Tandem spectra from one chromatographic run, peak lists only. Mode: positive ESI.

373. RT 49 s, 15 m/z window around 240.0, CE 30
S over 50% | 180.9841	186.9277	226.8935
M 15 to 50% | 84.9602	168.9172	185.0057	192.9620	208.8830	224.9271
W up to 15% | 51.9408	55.9351	61.0114	62.0192	72.9377	89.0602	90.9481	102.9705	157.0107	162.9735	166.9953	171.9041	180.8881	184.9324	185.9641	193.9706	196.9325	197.8906	198.9946	202.9113	215.9018	218.8687	220.8852	220.9221	224.8985	236.8781	237.9597

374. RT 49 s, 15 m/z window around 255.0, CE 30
S over 50% | 150.9510	178.9458	196.9565
M 15 to 50% | 134.9561	152.9665	168.9615
W up to 15% | 61.0114	72.9378	79.0218	89.9403	90.9481	133.9590	136.9523	152.9511	188.9245	194.9610	195.9593	197.9581	198.9548

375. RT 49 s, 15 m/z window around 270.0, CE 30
S over 50% | 51.9408	55.9352	61.0114	62.0192	195.9485	208.8831	218.8683	226.8938	236.8783
M 15 to 50% | 57.0707	69.0705	72.9377	79.0218	83.0861	90.9482	105.9174	150.9512	151.9587	180.8877	196.9562	197.8910	204.9640	209.8923	209.9648	213.8855	213.9596	215.9016	219.8758	220.8845	224.9272	225.8830	248.8785	253.8809	254.8883	264.8725	264.9129

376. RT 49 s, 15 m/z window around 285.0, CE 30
S over 50% | 209.9643	224.9271	284.9301
M 15 to 50% | 51.9407	55.9352	61.0114	62.0192	72.9378	89.0602	90.9480	150.9510	165.9383	180.9613	183.9487	208.8836	218.8686	226.8938	227.9752	236.8778	283.2624
W up to 15% | 72.0813	168.9617	178.9457	180.8876	190.1221	192.9620	196.9327	196.9548	219.8738	223.9800	225.8853	253.8811	254.8879	254.9193	274.9091	276.8745

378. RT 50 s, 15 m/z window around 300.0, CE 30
S over 50% | 62.0192	192.9618	225.8857	226.8930	237.9596
M 15 to 50% | 51.9407	55.9352	61.0114	72.9378	79.0220	150.9510	168.9619	178.9458	193.9706	196.9564	208.8832	213.8855	218.8679	223.9435	224.9274	234.9879	236.8782	238.9610	253.9734	254.8888	268.9043	284.9306
W up to 15% | 180.8879	185.0068	195.8749	215.9018	220.8829	241.9547	276.8742	294.9920	297.9639

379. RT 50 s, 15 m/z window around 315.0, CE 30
S over 50% | 61.0113	79.0217	93.0370	150.9509	178.9454	196.9564	258.9006
M 15 to 50% | 51.9407	55.9352	62.0192	77.0425	84.9601	90.9480	91.0581	134.9562	152.9667	168.9620	202.9116	218.8683	220.9223	224.9265	225.8854	226.8928	248.8991	252.9213	266.9102	280.8882	313.8825
W up to 15% | 57.0707	75.0266	192.9111	254.8882	256.9066	276.8730	284.9298	308.9006

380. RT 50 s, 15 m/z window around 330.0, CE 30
S over 50% | 61.0114	93.0371	134.9560	150.9510	168.9616	178.9461	196.9564	226.8937	264.8731	282.8829
M 15 to 50% | 62.0192	72.9379	75.0266	77.0423	79.0218	89.0602	90.9482	91.0578	98.9845	152.9668	208.8827	218.8689	225.8844	236.8779	254.8879	303.8583	313.8825	329.3217
W up to 15% | 51.9408	57.9355	97.0290	133.0855	136.0611	276.8734	314.8644	324.8777

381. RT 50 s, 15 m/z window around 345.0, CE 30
S over 50% | 77.0423	91.0578	93.0370	329.3227
M 15 to 50% | 61.0112	75.0267	79.0216	105.0733	196.9567	330.3260
W up to 15% | 51.9408	55.9352	57.0706	59.0320	62.0191	69.0705	71.0860	72.9377	73.0474	83.0860	95.0162	97.1015	119.0891	133.1043	136.0619	150.9510	152.9668	168.9618	178.9453	213.8862	219.8750	225.8841	226.8940	281.9121	331.3251	343.3368

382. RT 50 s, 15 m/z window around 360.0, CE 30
S over 50% | 51.9407	61.0113	62.0192	79.0218	196.9575	274.9095	336.8017
M 15 to 50% | 57.9356	59.9310	72.9376	73.3371	84.9604	86.5106	93.3944	131.3230	132.9589	134.9556	150.9509	178.9467	179.1569	186.9277	219.8758	225.8861	226.8924	241.7632	264.8726	282.3880	287.8318	297.8175	302.9051	303.8543	308.8079	314.8647	329.8294	352.8455	355.8967

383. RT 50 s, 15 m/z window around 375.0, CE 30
S over 50% | 62.0192	79.0218	150.9515	213.8862	225.8861	313.8861
M 15 to 50% | 51.9407	55.9352	61.0114	72.9378	90.9480	119.9808	152.9665	168.9616	186.9280	192.4359	196.9566	208.8829	215.9025	226.8930	236.8787	254.8886	258.9024	282.8824	352.8463	368.9003
W up to 15% | 50.1362	53.4200	58.8405	76.8093	113.9900

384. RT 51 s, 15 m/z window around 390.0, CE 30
S over 50% | 149.0233	196.9566
M 15 to 50% | 57.0706	61.0114	62.0192	71.0862	79.0218	134.9566	150.9507	152.9668	167.0337	178.9459	186.9278	226.8948	332.8577	389.3289
W up to 15% | 72.9377	90.9481	150.0263	168.9609	180.8892	188.9243	195.9577	208.8551	225.4592	248.9268	256.9601	304.9025	308.8099	308.9030	318.7912	334.8074	334.8560	336.8034	373.8234	390.3270

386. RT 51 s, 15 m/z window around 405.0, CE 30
S over 50% | 150.9511	178.9454	196.9569	226.8938	264.8727	282.8826	324.8768	336.8024	342.8864
M 15 to 50% | 51.9407	61.0114	62.0192	79.0217	134.9565	152.9666	168.9619	186.9271	208.8829	212.8990	254.8876	314.8178	323.8808	326.8172	352.8470	354.8098
W up to 15% | 55.9352	62.0245	72.9381	76.6513	81.1426	112.5709	123.5256	149.1031	182.5436	314.8675	322.8795

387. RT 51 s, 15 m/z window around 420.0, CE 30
S over 50% | 71.0862	149.0233
M 15 to 50% | 57.0707	79.0217	85.1018	127.1485
W up to 15% | 55.9351	61.0114	61.8584	62.0193	65.9067	67.6744	69.9353	72.0899	72.9380	90.9482	100.8518	101.3702	112.3434	134.9561	136.5735	150.0267	150.3959	150.9510	160.2229	160.3880	178.9470	183.5891	183.6071	196.9556	275.1627	417.8404

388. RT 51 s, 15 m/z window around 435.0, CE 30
S over 50% | 51.9407	62.0191	71.0863	79.0218	91.7618	196.9565	336.8037	381.8000
M 15 to 50% | 61.0114	64.2386	72.9379	98.9844	123.0267	131.5789	134.9563	149.0229	226.8933	262.5418	363.7892	414.8131

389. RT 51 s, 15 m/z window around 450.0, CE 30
S over 50% | 79.0218	149.0236
M 15 to 50% | 51.9406	56.6008	57.0707	60.5290	61.0114	62.0192	70.1252	82.1424	85.1017	112.5164	141.0125	187.9901	192.2374	196.9552	200.1852	217.7126	226.8928	352.1307	353.8054	401.7053	409.4664

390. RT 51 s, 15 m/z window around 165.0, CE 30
S over 50% | 132.0807	163.1229
M 15 to 50% | 61.0114	84.0813	84.9602	106.0654	130.0651	157.0107
W up to 15% | 55.9352	56.9430	72.9378	80.0500	90.9482	102.9705	105.9351	116.9664	117.0575	120.0810	123.9454	130.9816	132.9586	133.0843	141.0159	144.9974	159.0130	164.1265

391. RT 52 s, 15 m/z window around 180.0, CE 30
S over 50% | 134.9561	150.9511	152.9666
M 15 to 50% | 61.0114	72.9378	79.0218	90.9481	168.9615
W up to 15% | 55.9351	56.9430	71.9300	84.9602	89.9404	102.9484	107.9507	108.9585	118.9428	120.9406	125.9610	132.9595	133.9590	136.9527	148.9556	151.9519	159.0150	163.9770	177.9566	178.9454

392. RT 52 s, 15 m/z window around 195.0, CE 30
S over 50% | 134.9560	150.9510	152.9666	185.0059
M 15 to 50% | 55.9352	61.0114	62.0192	72.9377	79.0218	89.0601	90.9482	132.9587	157.0109	163.9769	166.9951	168.9616	177.9564	178.9453	189.0003	192.9612	194.1175	194.9902
W up to 15% | 51.9408	84.9603	89.9401	102.9485	118.9428	125.0023	133.9588	135.0442	136.9526	145.9666	168.9746	174.9851	184.9696	191.9716

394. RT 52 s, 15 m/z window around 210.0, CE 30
S over 50% | 157.0108
M 15 to 50% | 61.0114	62.0192	90.9482	150.9511	180.9614
W up to 15% | 55.9352	71.9300	72.9378	79.0217	105.9173	108.9586	118.9251	123.9279	134.9561	135.9276	136.9354	151.9597	152.9666	153.9383	162.9512	165.9382	168.9615	178.9458	183.9486	192.9623	196.9566	209.0925

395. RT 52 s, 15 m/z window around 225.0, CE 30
S over 50% | 159.0129	192.9621	224.9275
M 15 to 50% | 61.0114	62.0192	116.9663	130.9819	144.9974	157.0101	158.9535	160.9512	165.0065	193.9666	196.9326	219.0128	224.1278	224.9519
W up to 15% | 51.9408	55.9352	72.9377	84.9602	90.9481	93.0702	95.0495	137.0117	141.0008	150.9509	155.0224	158.0167	160.0133	165.0544	171.0262	183.0168	208.8834	219.0460	220.8847

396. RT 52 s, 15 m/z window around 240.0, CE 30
S over 50% | 84.9602	180.9840	186.9276	226.8934
M 15 to 50% | 185.0057	192.9621	198.9945	208.8829	224.9271
W up to 15% | 51.9408	55.9351	61.0114	62.0192	72.9379	89.0602	90.9482	102.9706	157.0108	162.9735	166.9952	168.9170	171.9041	180.8879	184.9317	185.9643	193.9705	196.9326	202.9112	215.9014	218.8685	220.8851	220.9221	224.8984	225.8996	236.8780	237.9597

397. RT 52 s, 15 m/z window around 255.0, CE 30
S over 50% | 150.9510	178.9458	196.9565
M 15 to 50% | 134.9561	152.9665	168.9615
W up to 15% | 61.0114	72.9377	79.0218	89.9403	90.9481	133.9591	152.9505	188.9244	194.9612	195.9592	197.9581	198.9539

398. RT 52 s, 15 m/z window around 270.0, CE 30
S over 50% | 61.0114	195.9486	208.8829	218.8683	226.8937	236.8783
M 15 to 50% | 51.9407	55.9352	57.0707	62.0193	67.9355	69.0705	71.0863	72.9377	79.0218	90.9482	150.9510	180.8878	194.9894	197.8907	204.9643	209.8925	209.9645	213.8862	213.9594	215.9020	219.8752	220.8855	224.9270	225.8837	253.8800	254.8873	258.9021	264.8717	264.9132	269.8758

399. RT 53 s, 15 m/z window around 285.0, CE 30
S over 50% | 209.9644	224.9273	284.9302
M 15 to 50% | 51.9407	55.9352	61.0114	62.0193	72.0815	89.0602	90.9482	150.9512	165.9378	180.9615	183.9488	196.9326	208.8827	218.8687	226.8936	227.9750	236.8779	253.8817	254.8879	274.9094	283.2629
W up to 15% | 69.0706	72.9378	81.0703	168.9618	180.8878	190.1230	215.9016	219.8749	220.8835	225.8867	264.8724	276.8731

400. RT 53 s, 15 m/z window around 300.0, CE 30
S over 50% | 62.0192	192.9622	218.8684	225.8851	226.8933	237.9594
M 15 to 50% | 51.9408	55.9352	57.0707	61.0114	72.9379	79.0217	90.9482	150.9511	168.9619	178.9460	193.9701	195.8755	196.9323	196.9573	208.8834	213.8858	219.8730	223.9444	224.9276	234.9879	236.8780	253.9729	254.8883	268.9041	276.8729	284.9305	297.9627
W up to 15% | 185.0062	197.8914	220.8841

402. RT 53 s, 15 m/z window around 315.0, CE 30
S over 50% | 61.0114	79.0219	93.0370	150.9509	178.9458	196.9564	258.9013
M 15 to 50% | 51.9407	55.9352	62.0193	72.9378	77.0424	84.9603	90.9483	91.0579	97.1017	105.0734	134.9566	152.9669	168.9614	176.9673	192.9107	202.9121	208.8836	218.8685	220.9229	224.9280	225.8864	226.8948	236.8781	252.9230	254.8885	266.9122	282.8832	308.8996	313.8839

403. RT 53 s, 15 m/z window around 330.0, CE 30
S over 50% | 61.0114	93.0371	134.9561	150.9511	152.9666	178.9458	196.9565	226.8937	264.8722	282.8829
M 15 to 50% | 51.9408	62.0192	72.9378	75.0268	77.0423	79.0218	89.0602	90.9483	91.0580	98.9844	133.0860	136.0618	168.9617	208.8830	225.8869	236.8785	254.8895	303.8603	313.8824	329.3236
W up to 15% | 55.9352	91.7550	218.8688	220.8828	224.9280	330.3244

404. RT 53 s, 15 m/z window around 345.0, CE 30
S over 50% | 77.0423	91.0579	93.0371	329.3230
M 15 to 50% | 61.0113	75.0266	79.0216	105.0735	196.9566	330.3259
W up to 15% | 51.9408	55.9353	57.0706	57.9355	59.0320	62.0193	69.0705	71.0862	73.0474	83.0861	90.9482	95.0162	97.1015	119.0888	136.0612	150.9512	152.9669	168.9618	178.9460	219.8753	225.8860	226.8935	281.9116	282.8828	331.3246	343.3380

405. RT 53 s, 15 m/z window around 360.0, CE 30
S over 50% | 51.9407	62.0194	226.8940
M 15 to 50% | 55.9352	61.0113	62.9642	63.0600	69.8525	72.9376	78.8923	79.0216	84.9601	90.9483	91.0579	91.7547	93.3215	150.9513	196.9569	215.9008	219.8748	274.9091	276.9052	295.8911	302.9052	314.7876	318.7946	326.8167	336.8025	352.8463

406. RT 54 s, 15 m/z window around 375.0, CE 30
S over 50% | 61.0113	62.0192	213.8856	225.8851	226.8929	313.8846	352.8444
M 15 to 50% | 51.9408	72.9379	74.4331	79.0216	84.9603	89.0602	90.9481	98.4570	102.9488	110.3213	124.1910	134.9562	150.9515	152.9668	178.9459	186.9298	196.9577	208.5678	208.8843	217.1432	224.9265	251.8640	254.8903	264.8724	292.9284	296.8580	314.8636	314.8971	353.8512

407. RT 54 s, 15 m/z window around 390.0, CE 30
S over 50% | 149.0232	196.9566
M 15 to 50% | 61.0113	71.0862	79.0218	150.9510	152.9668	178.9460	256.9595	332.8584	389.3268
W up to 15% | 51.9406	57.0706	62.0193	66.9719	67.2054	70.8387	72.9378	84.9603	90.9483	123.7010	134.9563	148.1802	167.0339	186.9274	192.9113	194.9610	209.8924	213.2199	242.1334	246.9314	300.8990	334.8577	336.8038	344.4520	353.0685

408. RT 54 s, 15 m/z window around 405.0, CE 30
S over 50% | 150.9510	196.9565	226.8931	282.8837	324.8759	342.8872
M 15 to 50% | 51.9407	61.0113	62.0191	62.0243	79.0217	134.9558	152.9666	167.0562	168.9622	178.9457	180.8887	208.8834	213.2191	252.1608	254.8886	264.8735	308.8072	314.8674	321.6777	336.8017	340.8943	352.8484	373.4240
W up to 15% | 55.0139	80.2953	89.9080	118.0997	165.8549	211.7965

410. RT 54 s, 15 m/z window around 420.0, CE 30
S over 50% | 71.0862	85.1017	149.0234
M 15 to 50% | 57.0707	127.1483
W up to 15% | 51.9407	62.0192	63.4055	69.8559	74.4097	77.6084	79.0216	109.3958	127.2614	137.2851	140.6607	150.9515	168.9614	186.9286	226.8936	275.1644	282.8846	293.1756	329.3767	411.8058

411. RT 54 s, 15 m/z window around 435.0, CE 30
S over 50% | 62.0192	79.0218	196.9564
M 15 to 50% | 50.7453	50.9336	61.0115	62.3520	63.6296	64.3007	84.2393	89.7674	117.5984	134.0301	162.7342	168.9623	174.0105	279.6811	296.8595	310.7951	335.5859	397.8832

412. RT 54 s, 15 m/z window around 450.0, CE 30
S over 50% | 79.0217	149.0233
M 15 to 50% | 51.9408	60.6629	61.0113	61.2642	62.0192	67.5749	71.0862	72.5632	75.6314	83.2506	115.1472	123.6034	167.0332	235.2526	336.8050	352.8497	354.3345	393.5808

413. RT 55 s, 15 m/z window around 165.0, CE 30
S over 50% | 132.0807	157.0107	163.1228
M 15 to 50% | 61.0114	84.0813	84.9602	106.0654	130.0651
W up to 15% | 55.9351	56.9430	71.9299	72.9377	80.0500	90.9481	97.0079	102.9706	104.9635	105.9350	108.9584	116.9663	117.0575	120.0809	120.9808	123.9454	130.9817	132.9585	133.0841	141.0158	144.9973	150.9689	159.0128	164.1264

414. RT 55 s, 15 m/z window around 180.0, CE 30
S over 50% | 134.9560	150.9510	152.9665
M 15 to 50% | 61.0114	72.9377	79.0218	90.9481	168.9614
W up to 15% | 51.9407	55.9351	56.9430	71.9300	84.9602	89.9403	102.9481	107.9507	108.9585	118.9427	120.9407	125.9610	132.9592	133.9590	136.9524	148.9555	151.9522	159.0148	163.9767	170.9609	173.0057	177.9564	178.9453

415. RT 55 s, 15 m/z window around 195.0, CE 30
S over 50% | 134.9560	150.9510	152.9665	185.0056
M 15 to 50% | 55.9351	61.0114	62.0192	72.9377	79.0217	84.9603	89.0603	90.9482	145.9666	157.0105	163.9770	166.9951	168.9615	177.9565	178.9453	189.1021	192.9616	194.9902
W up to 15% | 74.0971	89.9404	102.9480	118.9431	125.0027	132.9592	133.9594	136.9523	168.9746	174.9849	184.9700	189.0003	191.9726	194.1173

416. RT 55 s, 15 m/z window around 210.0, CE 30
S over 50% | 157.0107
M 15 to 50% | 61.0114	62.0192	90.9482	150.9510	180.9614
W up to 15% | 55.9352	71.9300	72.9377	79.0218	105.9173	108.9584	118.9250	134.9560	135.9276	136.9355	151.9597	152.9666	162.9512	165.9382	168.9615	178.9459	183.9485	192.9620	196.9350	196.9565

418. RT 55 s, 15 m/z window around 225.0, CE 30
S over 50% | 159.0130	192.9622	224.9275
M 15 to 50% | 61.0114	62.0192	116.9663	130.9819	144.9973	157.0105	158.9536	160.9514	165.0066	193.9681	196.9328	219.0129	224.1283	224.9518
W up to 15% | 51.9408	55.9352	58.0659	72.9378	84.9603	90.9482	93.0703	95.0497	137.0117	141.0007	150.9513	165.0544	171.0264	183.0173	192.9112	208.8837	219.0457	220.8840	222.9597

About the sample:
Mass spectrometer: Thermo Q Exactive Orbitrap
Study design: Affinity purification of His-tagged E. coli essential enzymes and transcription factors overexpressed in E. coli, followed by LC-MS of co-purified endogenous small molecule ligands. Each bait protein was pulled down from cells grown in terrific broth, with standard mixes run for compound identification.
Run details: material: small molecule standard mixes; run type: standard; method: positive ion mode, C18 reversed phase; chromatography: Reversed phase; Thermo Hypersil GOLD aQ C18 (100 x 2.1mm,1.9um); sample source: standards (STD)
Project: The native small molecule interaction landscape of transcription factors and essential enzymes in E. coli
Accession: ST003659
